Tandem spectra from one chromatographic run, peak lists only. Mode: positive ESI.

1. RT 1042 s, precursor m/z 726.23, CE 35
- TALL: 708.68 / 707.39 / 694.50 / 648.51 / 636.74 / 635.20 / 563.50 / 514.78 / 488.25 / 293.27

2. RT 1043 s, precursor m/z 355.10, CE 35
- TALL: 163.04
- SHORT: 164.16 / 145.01

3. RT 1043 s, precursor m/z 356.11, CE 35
- TALL: 163.06
- MEDIUM: 164.06
- SHORT: 145.10

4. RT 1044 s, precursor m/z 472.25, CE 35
- TALL: 456.33 / 455.28 / 454.32
- MEDIUM: 401.20 / 397.20 / 384.30 / 383.34 / 373.26 / 222.19
- SHORT: 453.36

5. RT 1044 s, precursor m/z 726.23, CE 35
- TALL: 709.18 / 708.03 / 701.26 / 659.43 / 644.73 / 635.47 / 627.15 / 563.27 / 489.32
- MEDIUM: 497.76

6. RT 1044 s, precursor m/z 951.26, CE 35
- TALL: 788.91 / 497.08 / 335.12
- MEDIUM: 790.09 / 714.58 / 634.87 / 498.05
- SHORT: 934.98 / 336.29 / 273.29

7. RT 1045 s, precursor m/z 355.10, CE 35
- TALL: 163.08
- SHORT: 164.08 / 145.07

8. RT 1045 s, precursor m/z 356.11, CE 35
- TALL: 163.03
- MEDIUM: 164.04
- SHORT: 145.11

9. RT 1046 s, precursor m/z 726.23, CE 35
- TALL: 708.44 / 703.40 / 688.31 / 635.60 / 627.44 / 571.14 / 563.34 / 502.43 / 408.27 / 354.97

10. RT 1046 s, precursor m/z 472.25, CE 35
- TALL: 456.38 / 455.34 / 454.39
- MEDIUM: 453.43 / 452.46 / 401.30 / 397.23 / 383.24 / 222.22 / 220.12

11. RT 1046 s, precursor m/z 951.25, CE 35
- TALL: 788.94 / 497.06 / 335.16
- MEDIUM: 920.60 / 889.92 / 806.08 / 790.09 / 730.15 / 635.13 / 617.89

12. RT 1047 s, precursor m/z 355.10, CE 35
- TALL: 163.02
- SHORT: 164.04 / 145.00

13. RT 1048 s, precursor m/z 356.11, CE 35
- TALL: 163.07
- MEDIUM: 164.13
- SHORT: 145.11

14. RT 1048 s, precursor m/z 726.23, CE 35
- TALL: 709.26 / 708.41 / 688.22 / 687.49 / 635.01 / 634.27 / 606.92 / 520.71 / 355.14 / 295.92

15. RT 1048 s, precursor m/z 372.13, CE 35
- TALL: 354.92
- MEDIUM: 355.52 / 327.22
- SHORT: 336.61 / 309.20 / 283.35 / 265.20 / 240.93 / 226.87 / 174.38

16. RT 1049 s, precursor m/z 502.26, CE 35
- TALL: 485.27 / 470.34 / 310.26 / 293.22 / 222.11
- MEDIUM: 484.26 / 336.21 / 321.24 / 250.19 / 223.17

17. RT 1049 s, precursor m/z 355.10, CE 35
- TALL: 163.06
- SHORT: 164.15 / 145.15

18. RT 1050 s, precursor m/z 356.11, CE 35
- TALL: 163.08
- MEDIUM: 164.11
- SHORT: 145.01

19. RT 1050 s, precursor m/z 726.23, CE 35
- TALL: 709.74 / 708.82 / 646.67 / 635.77 / 563.21 / 371.67 / 355.10
- MEDIUM: 691.32 / 688.21 / 637.52

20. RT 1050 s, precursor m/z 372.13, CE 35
- TALL: 355.02
- MEDIUM: 362.17 / 350.72 / 235.17
- SHORT: 355.69 / 296.38 / 277.22 / 208.99 / 179.96 / 129.10

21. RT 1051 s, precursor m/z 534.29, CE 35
- TALL: 503.36 / 502.36
- SHORT: 470.36

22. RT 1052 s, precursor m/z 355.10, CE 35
- TALL: 163.03
- SHORT: 164.15 / 145.14

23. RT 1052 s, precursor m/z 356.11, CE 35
- TALL: 163.08
- MEDIUM: 164.06
- SHORT: 145.13

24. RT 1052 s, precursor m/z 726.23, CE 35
- TALL: 708.86 / 708.12 / 640.19 / 635.64 / 371.70 / 355.05
- MEDIUM: 692.14 / 691.03 / 634.83 / 409.52

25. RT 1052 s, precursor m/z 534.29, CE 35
- TALL: 503.32 / 502.31
- SHORT: 470.33

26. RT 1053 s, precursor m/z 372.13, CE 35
- TALL: 355.10
- MEDIUM: 353.37 / 322.69
- SHORT: 337.31 / 268.36 / 244.12 / 223.11 / 179.23 / 176.97 / 129.07

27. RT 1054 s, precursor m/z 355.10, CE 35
- TALL: 163.09
- SHORT: 164.12 / 145.06

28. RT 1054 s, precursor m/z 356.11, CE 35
- TALL: 163.07
- MEDIUM: 164.06
- SHORT: 145.08

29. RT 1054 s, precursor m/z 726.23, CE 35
- TALL: 708.97 / 355.06
- MEDIUM: 707.91 / 707.12 / 691.93 / 690.90 / 516.95 / 514.77 / 472.58 / 371.71

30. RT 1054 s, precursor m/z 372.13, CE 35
- TALL: 354.93
- MEDIUM: 361.65 / 352.29 / 336.53 / 335.53 / 327.35
- SHORT: 265.17 / 248.49 / 236.30 / 132.88

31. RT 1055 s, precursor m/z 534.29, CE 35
- TALL: 503.28 / 502.30

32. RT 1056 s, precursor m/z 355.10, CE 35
- TALL: 163.03
- SHORT: 164.14 / 145.04

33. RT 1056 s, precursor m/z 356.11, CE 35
- TALL: 163.02
- MEDIUM: 164.06
- SHORT: 145.02

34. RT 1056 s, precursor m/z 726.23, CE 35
- TALL: 708.87 / 708.01 / 517.13 / 417.78 / 371.74 / 355.00
- MEDIUM: 637.70 / 636.17 / 552.82 / 280.36

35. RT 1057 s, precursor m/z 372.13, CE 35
- TALL: 355.11
- MEDIUM: 360.07 / 354.42 / 353.13 / 285.14
- SHORT: 361.89 / 356.11 / 349.94 / 309.91 / 177.30

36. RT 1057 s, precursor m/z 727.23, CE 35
- TALL: 708.88 / 551.13 / 371.81 / 355.23
- MEDIUM: 661.49 / 603.83 / 466.63 / 461.73 / 374.25 / 354.58

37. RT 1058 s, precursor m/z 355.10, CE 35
- TALL: 163.08
- SHORT: 164.15 / 145.07

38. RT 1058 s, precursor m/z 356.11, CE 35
- TALL: 163.06
- MEDIUM: 164.06
- SHORT: 193.15 / 145.11

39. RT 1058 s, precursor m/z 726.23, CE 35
- TALL: 709.18 / 636.29 / 355.01
- MEDIUM: 708.23 / 705.20 / 680.21 / 639.83 / 635.14 / 448.35 / 371.92

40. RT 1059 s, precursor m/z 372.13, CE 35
- TALL: 355.03
- MEDIUM: 361.79 / 354.33 / 336.35
- SHORT: 356.77 / 355.99 / 328.94 / 274.28 / 227.07 / 129.18

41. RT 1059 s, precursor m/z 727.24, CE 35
- TALL: 551.09 / 355.03
- MEDIUM: 709.84 / 644.41 / 635.96 / 541.64 / 484.28 / 374.20 / 372.05 / 371.42

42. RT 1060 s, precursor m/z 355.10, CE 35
- TALL: 163.03
- SHORT: 193.09 / 164.09 / 145.04

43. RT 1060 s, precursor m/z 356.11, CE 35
- TALL: 163.03
- MEDIUM: 164.08
- SHORT: 145.14

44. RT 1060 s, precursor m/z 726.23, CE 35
- TALL: 709.72 / 708.83 / 707.83 / 635.91 / 416.30 / 389.90 / 380.84 / 371.61 / 355.05
- MEDIUM: 704.74

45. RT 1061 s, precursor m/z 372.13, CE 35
- TALL: 354.99
- SHORT: 364.78 / 356.02 / 353.30 / 336.39 / 309.13 / 268.33 / 259.19 / 248.30 / 178.19

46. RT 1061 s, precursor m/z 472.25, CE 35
- TALL: 455.31 / 310.29 / 293.20 / 222.18
- MEDIUM: 454.36 / 453.34 / 452.35 / 234.23 / 223.25 / 220.23

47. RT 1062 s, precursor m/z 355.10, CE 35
- TALL: 163.01
- SHORT: 164.02 / 145.12

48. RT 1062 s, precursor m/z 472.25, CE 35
- TALL: 310.29 / 293.19 / 222.10
- MEDIUM: 456.36 / 455.27 / 454.30 / 239.20 / 234.14 / 223.13 / 165.04

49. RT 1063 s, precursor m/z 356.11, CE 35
- TALL: 163.07
- MEDIUM: 164.09
- SHORT: 145.11

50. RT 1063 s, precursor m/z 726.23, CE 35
- TALL: 708.64 / 707.77 / 695.80 / 693.43 / 635.01 / 613.77 / 562.44 / 549.28 / 355.18 / 293.43

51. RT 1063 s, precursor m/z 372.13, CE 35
- TALL: 355.09
- MEDIUM: 356.18
- SHORT: 365.17 / 362.27 / 340.12 / 336.45 / 327.35 / 301.08 / 293.52 / 209.22

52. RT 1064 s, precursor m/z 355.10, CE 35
- TALL: 163.03
- SHORT: 164.15 / 145.07

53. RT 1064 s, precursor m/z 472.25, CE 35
- TALL: 310.35 / 293.28 / 222.12
- MEDIUM: 455.32 / 454.38 / 311.30 / 239.22 / 234.17 / 223.21 / 165.05

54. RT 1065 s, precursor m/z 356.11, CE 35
- TALL: 163.06
- MEDIUM: 164.14
- SHORT: 145.09

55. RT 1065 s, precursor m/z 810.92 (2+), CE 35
- TALL: 1164.55 / 736.60 / 680.06
- MEDIUM: 1065.53 / 793.70 / 787.92 / 737.63 / 722.76 / 666.59 / 665.79

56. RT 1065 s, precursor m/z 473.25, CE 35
- TALL: 310.25 / 293.25 / 222.13
- MEDIUM: 455.29 / 454.36 / 311.30 / 239.15 / 234.26 / 223.13 / 165.03

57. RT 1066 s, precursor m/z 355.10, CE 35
- TALL: 163.07
- SHORT: 164.12 / 145.10

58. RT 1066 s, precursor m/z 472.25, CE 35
- TALL: 310.29 / 293.21 / 222.12
- MEDIUM: 455.31 / 454.34 / 311.36 / 239.29 / 234.24 / 223.15 / 165.20

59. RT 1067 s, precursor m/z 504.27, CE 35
- TALL: 487.29 / 252.12 / 222.18
- MEDIUM: 488.32 / 486.22 / 266.20 / 253.18 / 250.16
- SHORT: 310.30 / 236.30

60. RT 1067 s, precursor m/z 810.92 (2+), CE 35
- TALL: 1165.59 / 1164.57 / 788.19 / 737.09 / 736.41 / 722.55 / 680.10 / 666.12
- MEDIUM: 1221.62 / 1065.59

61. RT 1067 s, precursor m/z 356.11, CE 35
- TALL: 163.04
- MEDIUM: 164.05
- SHORT: 145.08

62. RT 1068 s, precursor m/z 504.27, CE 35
- TALL: 487.27 / 252.20 / 222.12
- MEDIUM: 488.37 / 486.34 / 253.17
- SHORT: 266.20 / 250.17 / 236.14 / 153.15

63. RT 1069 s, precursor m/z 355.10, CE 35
- TALL: 163.02
- SHORT: 164.15 / 145.06

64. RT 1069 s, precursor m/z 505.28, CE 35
- TALL: 487.33 / 252.18 / 222.14
- MEDIUM: 488.45 / 486.43 / 253.26 / 153.10
- SHORT: 266.23 / 236.23 / 223.10

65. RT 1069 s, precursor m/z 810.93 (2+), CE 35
- TALL: 736.62 / 680.08
- MEDIUM: 1165.60 / 1164.60 / 788.66 / 787.87 / 737.60 / 722.61 / 681.00 / 666.16

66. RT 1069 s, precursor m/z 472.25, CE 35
- TALL: 455.38 / 310.25 / 293.36 / 222.17
- MEDIUM: 454.48 / 453.32 / 239.14 / 234.22 / 223.28 / 165.12

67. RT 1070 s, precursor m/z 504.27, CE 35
- TALL: 487.31 / 252.20 / 222.16
- MEDIUM: 488.40 / 486.31 / 266.17 / 253.26 / 153.13
- SHORT: 293.23 / 236.17

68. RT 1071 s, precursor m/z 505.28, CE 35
- TALL: 487.31 / 252.15 / 222.15
- MEDIUM: 488.43 / 486.30 / 253.22
- SHORT: 266.16 / 236.27 / 223.27 / 153.10

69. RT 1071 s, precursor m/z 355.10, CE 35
- TALL: 163.07
- SHORT: 164.16 / 145.16

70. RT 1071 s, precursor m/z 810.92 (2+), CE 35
- TALL: 1165.57 / 1164.57 / 788.24 / 737.08 / 736.38 / 722.70 / 681.06 / 680.08 / 666.61
- MEDIUM: 665.89

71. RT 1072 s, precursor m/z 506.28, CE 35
- TALL: 487.31 / 252.19 / 222.21
- MEDIUM: 488.31 / 486.34 / 253.20
- SHORT: 266.27 / 236.18 / 223.26 / 153.07

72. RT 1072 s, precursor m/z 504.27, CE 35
- TALL: 487.38 / 252.14 / 222.12
- MEDIUM: 488.34 / 486.34 / 266.26 / 253.21 / 153.16
- SHORT: 236.17 / 223.13

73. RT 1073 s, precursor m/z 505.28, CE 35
- TALL: 487.32 / 252.17 / 222.12
- MEDIUM: 488.35 / 486.42 / 266.21 / 253.13 / 153.06
- SHORT: 236.24 / 223.19

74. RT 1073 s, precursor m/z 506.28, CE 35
- TALL: 487.36 / 252.13 / 222.13
- MEDIUM: 488.31 / 486.39 / 266.20 / 253.18 / 223.21
- SHORT: 236.34 / 153.06

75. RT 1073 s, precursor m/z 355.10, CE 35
- TALL: 163.05
- SHORT: 164.06 / 145.02

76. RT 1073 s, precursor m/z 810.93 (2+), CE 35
- TALL: 736.62 / 680.52 / 679.87
- MEDIUM: 1221.64 / 1164.60 / 1065.57 / 788.08 / 737.54 / 722.58 / 666.06

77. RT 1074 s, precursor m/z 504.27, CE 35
- TALL: 487.33 / 252.16 / 222.10
- MEDIUM: 488.32 / 486.32 / 293.36 / 266.28 / 253.22 / 165.13 / 153.12

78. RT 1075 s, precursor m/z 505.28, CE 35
- TALL: 487.37 / 252.13 / 222.18
- MEDIUM: 488.35 / 486.32 / 266.34 / 253.14 / 223.26
- SHORT: 293.32 / 165.20

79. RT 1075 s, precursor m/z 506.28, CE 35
- TALL: 487.30 / 252.15 / 222.19
- MEDIUM: 488.27 / 486.35 / 266.22 / 253.19 / 223.14 / 153.14
- SHORT: 165.17

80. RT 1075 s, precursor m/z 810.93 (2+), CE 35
- TALL: 736.60 / 680.60 / 679.85
- MEDIUM: 1165.57 / 1164.58 / 788.77 / 737.60 / 722.76 / 666.62 / 665.90

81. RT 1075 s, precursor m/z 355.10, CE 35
- TALL: 163.05
- SHORT: 164.17 / 145.10

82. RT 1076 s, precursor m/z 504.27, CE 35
- TALL: 487.28 / 252.14 / 222.14
- MEDIUM: 488.36 / 486.28 / 266.13 / 253.11 / 223.24 / 153.13
- SHORT: 165.18

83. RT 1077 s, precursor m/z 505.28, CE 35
- TALL: 487.35 / 252.15 / 222.09
- MEDIUM: 488.34 / 486.40 / 266.10 / 253.12 / 223.16 / 165.16 / 153.01

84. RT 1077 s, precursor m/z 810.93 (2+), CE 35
- TALL: 788.16 / 736.61 / 680.59 / 679.81
- MEDIUM: 1221.72 / 1165.63 / 1164.53 / 737.54 / 722.61 / 665.90

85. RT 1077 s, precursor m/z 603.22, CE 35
- TALL: 586.33 / 585.23 / 412.28 / 411.23 / 297.10
- MEDIUM: 323.17 / 298.25 / 251.23 / 250.22 / 249.23

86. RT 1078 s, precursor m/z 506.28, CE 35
- TALL: 487.28 / 252.16 / 222.09
- MEDIUM: 488.32 / 486.34 / 266.18 / 253.14 / 223.25 / 153.12
- SHORT: 165.20

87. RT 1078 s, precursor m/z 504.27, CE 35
- TALL: 487.31 / 252.21 / 222.17
- MEDIUM: 488.26 / 486.31 / 310.25 / 266.27 / 253.23 / 223.25 / 153.21

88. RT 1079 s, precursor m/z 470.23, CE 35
- TALL: 454.26 / 453.29 / 452.34 / 371.22
- MEDIUM: 451.35 / 399.23 / 382.21 / 381.21 / 372.33 / 354.23

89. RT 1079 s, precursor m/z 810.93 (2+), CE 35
- TALL: 1164.63 / 737.52 / 736.63 / 680.56 / 679.85 / 666.15
- MEDIUM: 1221.72 / 1165.58 / 788.08 / 722.60

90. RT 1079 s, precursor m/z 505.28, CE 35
- TALL: 487.36 / 252.20 / 222.19
- MEDIUM: 488.29 / 486.38 / 266.19 / 253.22 / 223.27
- SHORT: 165.18 / 153.11

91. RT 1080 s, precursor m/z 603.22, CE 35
- TALL: 585.21 / 411.19 / 297.12
- MEDIUM: 586.32 / 412.33 / 298.25 / 279.19 / 251.16 / 250.22 / 249.21

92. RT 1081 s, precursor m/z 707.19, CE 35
- TALL: 514.78 / 323.11
- MEDIUM: 497.06
- SHORT: 690.44 / 689.31 / 324.20 / 305.12 / 295.27 / 277.23 / 249.20

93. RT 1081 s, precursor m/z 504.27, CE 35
- TALL: 487.34 / 252.12 / 222.17
- MEDIUM: 488.43 / 486.38 / 310.26 / 266.20 / 253.23 / 223.28 / 153.21

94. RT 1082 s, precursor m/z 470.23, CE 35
- TALL: 454.31 / 453.28 / 452.32 / 381.23 / 371.28
- MEDIUM: 451.36 / 412.20 / 399.20 / 382.24 / 354.26

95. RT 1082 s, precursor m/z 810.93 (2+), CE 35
- TALL: 1164.66 / 737.12 / 736.36 / 722.66 / 681.08 / 680.10 / 666.06
- MEDIUM: 1221.64 / 1165.61 / 787.96

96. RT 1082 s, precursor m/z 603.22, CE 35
- TALL: 586.30 / 585.28 / 411.19 / 297.14
- MEDIUM: 429.25 / 412.16 / 298.25 / 251.20 / 250.16 / 249.19

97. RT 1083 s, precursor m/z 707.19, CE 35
- TALL: 323.10
- MEDIUM: 514.89 / 497.10
- SHORT: 689.36 / 514.21 / 324.11 / 305.10 / 295.23 / 277.13 / 249.13

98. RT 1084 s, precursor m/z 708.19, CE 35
- TALL: 514.95 / 323.12
- MEDIUM: 514.25 / 497.13 / 324.15
- SHORT: 627.60 / 515.95 / 498.16 / 400.82 / 295.22

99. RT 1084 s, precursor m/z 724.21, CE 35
- TALL: 706.88 / 514.84 / 323.20
- MEDIUM: 706.25 / 633.05 / 514.18 / 497.21
- SHORT: 690.10 / 641.61 / 406.57

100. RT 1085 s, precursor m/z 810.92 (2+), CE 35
- TALL: 1165.61 / 1164.59 / 788.15 / 737.13 / 736.44 / 722.58 / 681.11 / 680.09 / 666.15
- MEDIUM: 1221.64

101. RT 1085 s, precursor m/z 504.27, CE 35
- TALL: 487.36 / 252.20 / 222.21
- MEDIUM: 488.41 / 486.31 / 470.38 / 310.23 / 266.29 / 253.21
- SHORT: 471.34

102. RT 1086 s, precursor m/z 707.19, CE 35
- TALL: 514.92 / 323.14
- MEDIUM: 497.18
- SHORT: 689.35 / 514.31 / 324.26 / 305.14 / 295.26 / 277.26 / 249.16

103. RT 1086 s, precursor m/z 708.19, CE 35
- TALL: 514.97 / 323.14
- MEDIUM: 514.34 / 497.13 / 324.22
- SHORT: 690.38 / 689.44 / 515.93 / 498.07 / 295.17

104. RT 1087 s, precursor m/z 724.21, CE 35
- TALL: 706.85 / 514.94 / 323.11
- MEDIUM: 708.48 / 705.85 / 643.04 / 514.33 / 497.04
- SHORT: 690.49 / 642.20

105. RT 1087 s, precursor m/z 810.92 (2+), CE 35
- TALL: 1164.66 / 788.14 / 737.08 / 736.36 / 722.66 / 681.07 / 680.13
- MEDIUM: 1165.59 / 666.63 / 665.88

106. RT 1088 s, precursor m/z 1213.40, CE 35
- TALL: 1195.10 / 1034.27 / 1033.11 / 742.23 / 741.16 / 579.13
- MEDIUM: 1196.17 / 1177.22 / 903.23 / 580.26

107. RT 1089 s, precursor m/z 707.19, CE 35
- TALL: 514.87 / 497.14 / 323.12
- SHORT: 689.36 / 514.14 / 324.25 / 305.18 / 295.16 / 277.12 / 249.17

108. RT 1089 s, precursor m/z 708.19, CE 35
- TALL: 514.84 / 497.11 / 323.15
- MEDIUM: 515.96 / 324.13
- SHORT: 689.31 / 627.76 / 498.18 / 295.28 / 277.12

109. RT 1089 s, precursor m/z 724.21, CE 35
- TALL: 706.80 / 514.97 / 323.11
- MEDIUM: 708.06 / 642.58 / 514.20 / 497.26
- SHORT: 708.80 / 690.27 / 633.88

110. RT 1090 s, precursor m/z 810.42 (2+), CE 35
- TALL: 1165.69 / 1164.57 / 788.62 / 737.06 / 736.40 / 722.65 / 680.12 / 666.14
- MEDIUM: 1221.64 / 681.18

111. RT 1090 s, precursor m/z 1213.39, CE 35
- TALL: 1195.11 / 1034.20 / 1033.14 / 742.26 / 741.13 / 579.18
- MEDIUM: 1196.29 / 1013.21 / 903.19 / 580.19

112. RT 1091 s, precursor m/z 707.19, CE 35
- TALL: 514.89 / 497.16 / 323.14
- SHORT: 690.51 / 689.35 / 305.18 / 295.18 / 277.11 / 249.20

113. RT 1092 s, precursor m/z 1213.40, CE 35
- TALL: 1195.26 / 1034.30 / 1033.18 / 741.11 / 579.17
- MEDIUM: 1196.33 / 1194.63 / 1177.30 / 903.26 / 742.12

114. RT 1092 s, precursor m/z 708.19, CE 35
- TALL: 514.89 / 497.11 / 323.14
- MEDIUM: 515.93 / 498.12 / 324.14
- SHORT: 689.41 / 627.67 / 514.20 / 295.06

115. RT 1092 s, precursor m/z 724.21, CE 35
- TALL: 706.85 / 514.98 / 514.32 / 323.11
- MEDIUM: 706.10 / 690.27 / 497.15
- SHORT: 708.21 / 643.60 / 642.71

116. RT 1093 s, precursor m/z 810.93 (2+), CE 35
- TALL: 736.60 / 680.55 / 679.84
- MEDIUM: 1165.65 / 1164.60 / 1065.55 / 788.20 / 737.54 / 722.58 / 666.69

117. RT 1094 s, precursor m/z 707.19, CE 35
- TALL: 514.97 / 497.20 / 323.10
- MEDIUM: 514.30
- SHORT: 690.40 / 689.38 / 305.03 / 295.16 / 277.22 / 249.20

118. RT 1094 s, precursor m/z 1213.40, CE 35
- TALL: 1195.23 / 1034.22 / 1033.17 / 741.14 / 579.22
- MEDIUM: 1196.29 / 1169.23 / 1151.27 / 903.19 / 742.24

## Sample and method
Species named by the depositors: Solanum melongena
Acquired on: LTQ-FT (Thermo Fisher Scientific)
Run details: organism: Solanum melongena; cultivar: Senryounigou; tissue: peel of fruit
Data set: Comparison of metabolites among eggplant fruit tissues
